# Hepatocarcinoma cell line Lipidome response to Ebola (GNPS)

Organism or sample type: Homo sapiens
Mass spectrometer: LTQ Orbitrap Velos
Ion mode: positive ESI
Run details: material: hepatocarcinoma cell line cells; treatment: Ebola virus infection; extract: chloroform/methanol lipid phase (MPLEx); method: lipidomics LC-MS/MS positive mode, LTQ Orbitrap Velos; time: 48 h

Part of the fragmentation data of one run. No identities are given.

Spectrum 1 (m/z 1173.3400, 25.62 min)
1155.717 (100.0)
871.118 (72.3)
881.840 (54.5)
1059.612 (51.5)
1150.776 (47.0)
887.503 (45.2)
863.768 (44.2)
1124.862 (40.9)
803.416 (33.1)
1115.433 (30.0)

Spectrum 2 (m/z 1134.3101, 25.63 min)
431.148 (100.0)
357.122 (94.7)
432.145 (73.2)
355.095 (58.5)
356.118 (55.5)
433.101 (55.5)
430.131 (51.4)
358.123 (47.1)
359.059 (38.8)
343.116 (32.9)

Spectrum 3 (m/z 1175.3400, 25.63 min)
1097.009 (100.0)
1115.208 (81.4)
1157.477 (66.1)
355.119 (60.0)
1111.939 (46.6)
1146.807 (41.9)
864.790 (34.5)
790.189 (31.7)
1094.396 (31.6)
875.444 (31.5)

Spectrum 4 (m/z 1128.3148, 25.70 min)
221.085 (100.0)
149.045 (99.2)
281.052 (84.7)
225.044 (76.1)
355.070 (75.7)
299.062 (69.4)
359.029 (62.5)
341.018 (55.1)
285.010 (41.8)
239.096 (38.1)

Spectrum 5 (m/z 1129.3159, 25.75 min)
221.085 (100.0)
355.071 (92.7)
149.045 (84.6)
281.052 (83.3)
225.044 (78.1)
341.019 (62.3)
299.062 (61.0)
285.010 (58.6)
359.029 (54.0)
356.072 (43.5)

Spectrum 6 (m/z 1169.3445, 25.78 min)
1151.925 (100.0)
1153.026 (94.7)
1114.903 (73.0)
1114.052 (61.9)
1110.200 (37.9)
1113.350 (35.9)
1111.091 (33.9)
888.781 (27.5)
1153.894 (26.6)
1082.853 (24.0)

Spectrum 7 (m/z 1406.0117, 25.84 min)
1388.526 (100.0)
1389.450 (63.4)
828.583 (37.4)
1387.435 (33.0)
827.823 (32.3)
577.755 (30.8)
1359.411 (28.5)
1321.222 (28.0)
1345.461 (27.9)
1344.550 (24.5)

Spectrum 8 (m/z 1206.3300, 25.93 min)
431.127 (100.0)
429.102 (84.2)
355.110 (80.3)
430.121 (74.3)
357.202 (61.7)
356.223 (57.0)
281.025 (56.3)
505.140 (53.7)
341.137 (35.9)
283.115 (34.4)

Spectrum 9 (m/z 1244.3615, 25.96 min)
1015.197 (100.0)
1227.032 (86.9)
1163.747 (82.1)
1227.885 (75.5)
1028.175 (65.4)
881.690 (57.4)
311.246 (53.7)
1209.058 (47.3)
1082.528 (28.6)
1228.518 (25.9)

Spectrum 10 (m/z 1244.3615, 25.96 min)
1216.971 (100.0)
881.786 (98.9)
985.167 (56.9)
1209.721 (52.1)
623.386 (38.4)
1162.086 (30.4)
1013.472 (17.9)
837.253 (16.4)
1190.833 (15.8)

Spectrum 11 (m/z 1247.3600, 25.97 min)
1229.047 (100.0)
1208.438 (69.4)
771.118 (68.1)
1202.073 (64.1)
898.397 (55.5)
1187.088 (52.7)
705.743 (51.7)
1224.892 (51.4)
1211.043 (44.8)
1188.681 (43.6)

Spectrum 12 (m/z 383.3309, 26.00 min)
365.323 (100.0)
327.155 (29.2)
157.082 (15.0)
323.190 (11.3)
253.193 (11.0)
163.173 (10.0)
295.051 (8.8)
337.238 (6.8)
285.284 (6.2)
225.229 (5.8)

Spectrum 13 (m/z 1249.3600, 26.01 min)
1231.117 (100.0)
1232.138 (65.8)
1164.788 (45.9)
1210.018 (40.9)
1190.065 (36.2)
345.911 (35.4)
910.077 (32.1)
1129.744 (29.0)
1207.522 (28.5)
1189.053 (25.1)

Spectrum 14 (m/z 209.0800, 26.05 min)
149.086 (100.0)
190.991 (78.9)
166.963 (44.9)
182.193 (8.3)

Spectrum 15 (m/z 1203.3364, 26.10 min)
429.168 (100.0)
355.190 (89.6)
430.144 (48.5)
281.023 (47.5)
341.057 (45.7)
431.129 (45.0)
357.139 (42.6)
503.118 (39.7)
282.094 (36.2)
505.180 (34.3)

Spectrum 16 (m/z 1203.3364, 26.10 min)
429.203 (100.0)
355.148 (55.5)
430.177 (45.9)
356.112 (37.2)
341.093 (35.6)
503.228 (33.7)
281.152 (29.0)
504.183 (19.3)
358.944 (11.9)
1186.397 (11.4)

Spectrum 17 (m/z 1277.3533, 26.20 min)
281.052 (100.0)
225.044 (97.6)
221.085 (97.0)
149.045 (95.4)
299.062 (83.7)
341.018 (65.3)
355.070 (65.3)
285.010 (60.7)
359.029 (57.0)
239.096 (39.2)

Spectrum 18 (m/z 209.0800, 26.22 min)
149.023 (100.0)
191.015 (76.2)
167.021 (47.6)
182.209 (9.1)

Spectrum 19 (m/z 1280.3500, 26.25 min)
355.186 (100.0)
356.168 (79.8)
357.084 (77.9)
430.109 (67.9)
429.134 (65.0)
431.104 (60.2)
504.200 (50.7)
505.189 (43.0)
281.204 (41.1)
503.141 (35.3)

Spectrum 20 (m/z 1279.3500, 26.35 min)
355.072 (100.0)
357.156 (51.7)
429.198 (48.4)
356.108 (41.2)
281.087 (40.5)
503.224 (40.4)
430.212 (40.4)
431.127 (39.8)
505.146 (36.4)
341.065 (32.3)

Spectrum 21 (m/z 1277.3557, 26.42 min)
355.094 (100.0)
429.199 (70.2)
1261.267 (54.3)
504.148 (41.9)
1260.030 (41.5)
431.189 (37.5)
341.023 (37.5)
503.128 (29.6)
356.119 (29.3)
281.077 (28.8)

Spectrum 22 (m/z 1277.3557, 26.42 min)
355.068 (100.0)
429.189 (94.5)
1260.194 (52.9)
1259.091 (47.3)
430.177 (44.8)
341.077 (38.4)
504.235 (37.6)
503.169 (36.4)
356.142 (28.8)
1242.440 (24.8)

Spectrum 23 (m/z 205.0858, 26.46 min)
205.088 (100.0)
159.117 (48.9)
163.113 (38.7)
155.847 (19.2)
133.171 (15.7)
103.038 (14.5)

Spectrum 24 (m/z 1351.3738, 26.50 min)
221.085 (100.0)
281.052 (97.7)
149.045 (88.1)
225.043 (86.3)
299.063 (78.0)
341.018 (77.9)
359.029 (76.6)
355.071 (66.1)
285.010 (61.0)
344.978 (32.2)

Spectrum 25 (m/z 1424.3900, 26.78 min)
429.092 (100.0)
355.039 (76.2)
341.027 (46.4)
503.086 (39.3)
325.034 (22.1)
326.950 (10.9)
358.969 (8.6)
415.019 (8.5)
369.135 (8.1)
1406.986 (4.4)

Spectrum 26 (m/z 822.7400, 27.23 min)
551.560 (100.0)
550.572 (89.2)
549.574 (67.8)
522.574 (52.0)
523.536 (50.6)
805.844 (45.0)
577.610 (38.8)
548.587 (37.9)
576.607 (30.1)
521.541 (16.5)

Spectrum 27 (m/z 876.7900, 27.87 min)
577.578 (100.0)
576.564 (94.1)
859.870 (72.9)
605.608 (65.9)
604.616 (64.3)
603.588 (54.2)
578.570 (46.3)
579.571 (43.7)
602.620 (36.0)
575.590 (31.1)

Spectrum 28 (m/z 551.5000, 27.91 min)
239.279 (100.0)
314.320 (97.5)
313.337 (80.0)
237.287 (16.9)
315.355 (15.5)
238.301 (14.7)
221.269 (13.6)
123.119 (13.3)
137.117 (11.9)
495.453 (8.3)

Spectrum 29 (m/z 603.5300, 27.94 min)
265.250 (100.0)
339.300 (60.3)
247.232 (27.9)
340.282 (23.0)
321.277 (20.6)
529.533 (17.0)
135.077 (13.1)
313.293 (11.0)
341.294 (9.2)
347.341 (8.7)

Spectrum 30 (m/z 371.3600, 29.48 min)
244.233 (100.0)
260.279 (57.4)
258.272 (56.3)
288.278 (50.2)
216.188 (48.3)
259.267 (42.3)
274.294 (42.1)
204.209 (41.3)
243.256 (40.0)
135.103 (36.7)

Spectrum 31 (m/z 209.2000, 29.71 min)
149.023 (100.0)
191.016 (69.9)
167.000 (44.7)
182.208 (6.7)

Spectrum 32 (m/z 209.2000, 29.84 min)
149.047 (100.0)
191.033 (96.6)
167.015 (54.1)

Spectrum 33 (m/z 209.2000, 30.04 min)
149.029 (100.0)
191.080 (81.6)
167.058 (51.3)
139.140 (3.4)

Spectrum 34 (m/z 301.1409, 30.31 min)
245.163 (100.0)
283.298 (87.9)
240.275 (84.7)
259.186 (75.7)
241.030 (58.8)
182.947 (55.9)
227.248 (41.0)
189.179 (35.4)
260.808 (26.0)
253.199 (25.9)

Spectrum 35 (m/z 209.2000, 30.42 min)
149.056 (100.0)
191.076 (89.5)
166.990 (44.9)

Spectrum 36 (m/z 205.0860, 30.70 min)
205.087 (100.0)
147.003 (26.6)
163.112 (25.1)
159.117 (24.1)
135.082 (16.1)
177.127 (15.7)
177.089 (14.7)
163.074 (14.2)
187.112 (13.5)
141.099 (12.8)

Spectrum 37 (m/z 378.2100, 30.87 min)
280.058 (100.0)
279.054 (75.5)
261.044 (56.0)
262.047 (52.6)
235.065 (18.6)
236.068 (17.9)
298.068 (10.5)
99.045 (9.9)
297.066 (9.7)
360.260 (9.6)

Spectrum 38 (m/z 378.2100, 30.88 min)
360.266 (100.0)
361.139 (54.2)
318.078 (40.4)
248.234 (22.4)
141.162 (19.0)
320.158 (17.7)
342.219 (17.6)
115.134 (16.5)
99.120 (15.1)
343.290 (14.7)

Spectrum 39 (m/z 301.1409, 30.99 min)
283.168 (100.0)
241.196 (84.6)
243.282 (45.0)
245.205 (37.9)
271.024 (27.9)
284.080 (24.6)
185.223 (23.7)
171.183 (22.8)
219.022 (22.6)
155.031 (14.8)

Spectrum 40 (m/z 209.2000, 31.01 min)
149.029 (100.0)
191.061 (90.4)
166.990 (51.3)
182.181 (7.7)

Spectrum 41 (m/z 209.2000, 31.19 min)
149.017 (100.0)
191.048 (75.8)
167.008 (52.1)

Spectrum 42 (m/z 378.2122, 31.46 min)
280.058 (100.0)
279.054 (74.9)
262.047 (64.4)
261.044 (56.6)
236.069 (35.3)
235.065 (25.2)
254.079 (13.8)
318.210 (11.5)
298.072 (11.1)
253.078 (10.1)

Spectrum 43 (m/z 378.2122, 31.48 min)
360.335 (100.0)
361.261 (42.1)
318.195 (36.4)
359.399 (31.3)
99.040 (23.2)
115.118 (22.0)
97.110 (21.1)
260.955 (20.7)
342.338 (20.2)
113.040 (17.3)

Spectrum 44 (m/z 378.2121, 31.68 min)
360.329 (100.0)
361.325 (79.2)
318.293 (57.3)
320.255 (41.0)
99.136 (35.1)
123.124 (31.0)
97.118 (25.8)
359.232 (24.8)
293.169 (20.8)
319.193 (20.5)

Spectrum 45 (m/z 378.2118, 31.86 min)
280.058 (100.0)
262.047 (68.2)
279.054 (58.3)
261.044 (46.5)
236.068 (33.3)
235.065 (19.4)
298.068 (13.3)
360.286 (10.5)
254.078 (9.9)
297.066 (8.4)

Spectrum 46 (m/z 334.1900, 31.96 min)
316.199 (100.0)
317.291 (98.2)
274.219 (36.4)
101.113 (35.6)
298.202 (32.4)
276.054 (25.4)
215.166 (22.5)
299.160 (20.3)
167.103 (20.3)
113.103 (17.1)

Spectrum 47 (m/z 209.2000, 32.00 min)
149.052 (100.0)
191.048 (85.8)
167.055 (53.4)
139.151 (4.6)

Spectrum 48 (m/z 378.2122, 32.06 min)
280.058 (100.0)
262.047 (82.2)
279.055 (73.4)
261.044 (49.7)
235.064 (40.2)
236.068 (26.3)
298.070 (13.6)
115.075 (12.0)
297.067 (9.5)
254.080 (8.7)

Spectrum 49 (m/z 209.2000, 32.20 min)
149.050 (100.0)
191.053 (87.3)
167.151 (43.7)
182.222 (4.3)

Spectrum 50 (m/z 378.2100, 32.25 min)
280.058 (100.0)
262.048 (75.1)
279.055 (66.1)
261.044 (43.7)
235.064 (15.8)
298.070 (15.7)
236.069 (11.1)
97.064 (10.5)
141.091 (9.4)
360.282 (7.8)

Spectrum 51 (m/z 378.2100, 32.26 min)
360.265 (100.0)
361.151 (58.2)
318.226 (34.1)
292.936 (24.3)
123.079 (23.7)
320.265 (22.4)
112.977 (21.5)
359.310 (21.3)
101.036 (19.9)
319.117 (17.1)

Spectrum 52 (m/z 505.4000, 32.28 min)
487.436 (100.0)
505.405 (60.4)
445.232 (52.4)
447.253 (36.7)
417.331 (26.5)
488.367 (25.3)
459.415 (12.7)
431.307 (12.2)
375.345 (12.0)
405.331 (11.7)

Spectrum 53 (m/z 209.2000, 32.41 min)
149.037 (100.0)
191.071 (80.4)
167.078 (48.1)
182.217 (9.0)
189.902 (3.4)

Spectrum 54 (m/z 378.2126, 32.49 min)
360.093 (100.0)
361.211 (52.3)
318.279 (18.1)
99.062 (17.5)
343.225 (14.4)
97.134 (13.1)
334.221 (12.5)
113.049 (10.8)
316.243 (10.6)
262.147 (10.5)

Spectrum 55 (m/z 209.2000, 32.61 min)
149.039 (100.0)
191.056 (74.6)
167.010 (47.0)

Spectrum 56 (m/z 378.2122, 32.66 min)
280.058 (100.0)
262.048 (65.3)
279.055 (65.0)
261.044 (38.1)
235.064 (25.6)
236.068 (22.3)
360.113 (8.6)
298.067 (8.1)
360.258 (7.6)
297.065 (6.6)

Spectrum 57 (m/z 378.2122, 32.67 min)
360.304 (100.0)
361.196 (62.6)
318.249 (49.0)
343.299 (25.8)
123.128 (23.8)
99.064 (21.8)
359.406 (20.8)
113.145 (20.1)
115.058 (18.9)
157.107 (14.9)

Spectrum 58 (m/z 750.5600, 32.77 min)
732.754 (100.0)
690.504 (60.5)
732.014 (50.0)
733.697 (47.3)
665.364 (27.4)
689.603 (26.4)
691.446 (25.1)
692.462 (22.9)
620.388 (22.1)
562.258 (20.0)

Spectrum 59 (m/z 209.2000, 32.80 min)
149.001 (100.0)
191.050 (79.2)
167.033 (45.0)
139.118 (5.3)

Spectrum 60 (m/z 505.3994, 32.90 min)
487.235 (100.0)
445.158 (47.9)
447.293 (33.9)
488.264 (27.0)
497.220 (19.4)
329.382 (15.6)
417.380 (15.1)
461.361 (13.4)
469.291 (13.1)
460.729 (13.1)
